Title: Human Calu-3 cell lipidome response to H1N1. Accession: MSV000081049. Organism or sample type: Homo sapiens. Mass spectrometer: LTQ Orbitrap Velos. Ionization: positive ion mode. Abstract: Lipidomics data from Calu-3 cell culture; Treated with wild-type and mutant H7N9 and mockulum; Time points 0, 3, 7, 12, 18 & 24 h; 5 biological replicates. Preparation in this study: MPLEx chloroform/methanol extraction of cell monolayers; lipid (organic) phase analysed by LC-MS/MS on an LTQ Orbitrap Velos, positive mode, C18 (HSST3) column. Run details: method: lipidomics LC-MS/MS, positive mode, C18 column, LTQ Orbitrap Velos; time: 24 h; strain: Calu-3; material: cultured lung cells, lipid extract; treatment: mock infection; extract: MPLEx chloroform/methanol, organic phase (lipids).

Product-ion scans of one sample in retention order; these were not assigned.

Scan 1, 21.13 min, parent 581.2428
#1 147.1174  4
#2 219.1750  4
#3 239.0475  5
#4 295.1107  3
#5 337.0247  19
#6 338.0282  2
#7 393.0877  35
#8 394.0913  5
#9 469.1194  15
#10 470.1226  3
#11 525.1817  76
#12 526.1851  19
#13 581.2448  100

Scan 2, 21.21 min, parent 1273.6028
#1 525.2222  10
#2 581.4607  27
#3 637.3812  100
#4 639.2671  3

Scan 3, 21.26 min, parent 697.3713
#1 90.8700  3
#2 111.1326  2
#3 159.1829  2
#4 226.9048  3
#5 277.3079  3
#6 292.1443  3
#7 393.0860  10
#8 434.2954  3
#9 503.8104  2
#10 525.1815  25
#11 581.2418  100
#12 637.3092  14
#13 659.2889  8

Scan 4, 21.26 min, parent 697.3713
#1 154.1505  6
#2 237.1437  4
#3 323.2392  4
#4 439.2352  5
#5 440.4476  4
#6 574.3954  3
#7 599.7214  19
#8 636.4074  11
#9 637.4340  100
#10 638.2380  4
#11 639.3140  11
#12 641.3311  33
#13 659.3176  16
#14 660.3103  8
#15 679.5753  5
#16 680.7940  18

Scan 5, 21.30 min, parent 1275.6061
#1 394.3675  3
#2 469.5121  6
#3 525.2185  7
#4 526.2382  8
#5 527.1630  5
#6 581.3182  17
#7 582.2749  35
#8 583.3060  20
#9 637.3187  52
#10 638.3682  100
#11 639.3556  46
#12 1214.0110  3
#13 1258.1249  3

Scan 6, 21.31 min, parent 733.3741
#1 184.1095  30
#2 313.1365  62
#3 449.3048  23
#4 493.1908  41
#5 506.4114  100
#6 586.8729  69
#7 613.0343  86
#8 618.2108  34
#9 642.2760  63
#10 651.4052  61
#11 656.3231  29
#12 659.4556  52
#13 676.1826  49
#14 701.6464  29
#15 714.5165  52
#16 715.6484  54
#17 716.2760  83
#18 719.3550  56

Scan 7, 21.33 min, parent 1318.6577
#1 381.3422  21
#2 486.1395  21
#3 518.7036  12
#4 599.3466  8
#5 632.4942  17
#6 659.5013  94
#7 681.3014  60
#8 692.2212  20
#9 1166.8959  57
#10 1231.3822  37
#11 1234.8219  30
#12 1255.1750  19
#13 1260.3060  100
#14 1261.9836  27
#15 1272.3922  21
#16 1275.1326  31
#17 1278.7919  73
#18 1285.0026  22

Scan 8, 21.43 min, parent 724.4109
#1 299.1468  14
#2 400.9390  44
#3 404.2232  12
#4 506.1190  48
#5 626.2415  21
#6 637.0254  51
#7 638.3413  34
#8 659.3073  55
#9 660.3127  83
#10 705.0630  52
#11 708.2275  100

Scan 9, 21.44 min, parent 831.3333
#1 183.9995  31
#2 409.2758  30
#3 501.4136  25
#4 585.1990  22
#5 595.4062  78
#6 631.7638  27
#7 637.2065  43
#8 643.2174  41
#9 647.6044  34
#10 660.4589  28
#11 684.7771  32
#12 698.5632  50
#13 702.3835  24
#14 739.5273  28
#15 790.9224  38
#16 799.9922  100
#17 826.2781  33
#18 829.3879  77

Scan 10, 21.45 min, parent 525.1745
#1 141.0705  9
#2 159.0811  4
#3 169.0767  3
#4 175.0162  2
#5 227.0477  8
#6 239.0477  38
#7 240.0510  4
#8 283.1107  5
#9 295.1109  4
#10 313.1212  2
#11 337.0250  17
#12 338.0284  2
#13 393.0883  6
#14 413.0568  16
#15 414.0603  3
#16 469.1198  84
#17 470.1227  19
#18 525.1819  100

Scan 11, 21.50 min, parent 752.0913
#1 171.0151  13
#2 304.2704  5
#3 474.9342  2
#4 651.2446  6
#5 653.6213  11
#6 680.4183  3
#7 693.2565  17
#8 697.2408  9
#9 729.1859  5
#10 733.9274  9
#11 735.1278  100
#12 736.0402  21
#13 736.7676  3
#14 748.2340  6

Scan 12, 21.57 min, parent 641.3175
#1 338.0230  4
#2 339.0273  8
#3 340.0310  10
#4 394.0882  4
#5 395.0923  12
#6 396.0944  14
#7 397.0970  7
#8 423.3253  3
#9 472.1276  6
#10 473.1278  5
#11 525.1675  7
#12 527.1850  6
#13 528.1884  30
#14 529.1909  40
#15 583.2504  5
#16 584.2506  34
#17 585.2535  100
#18 641.3162  10
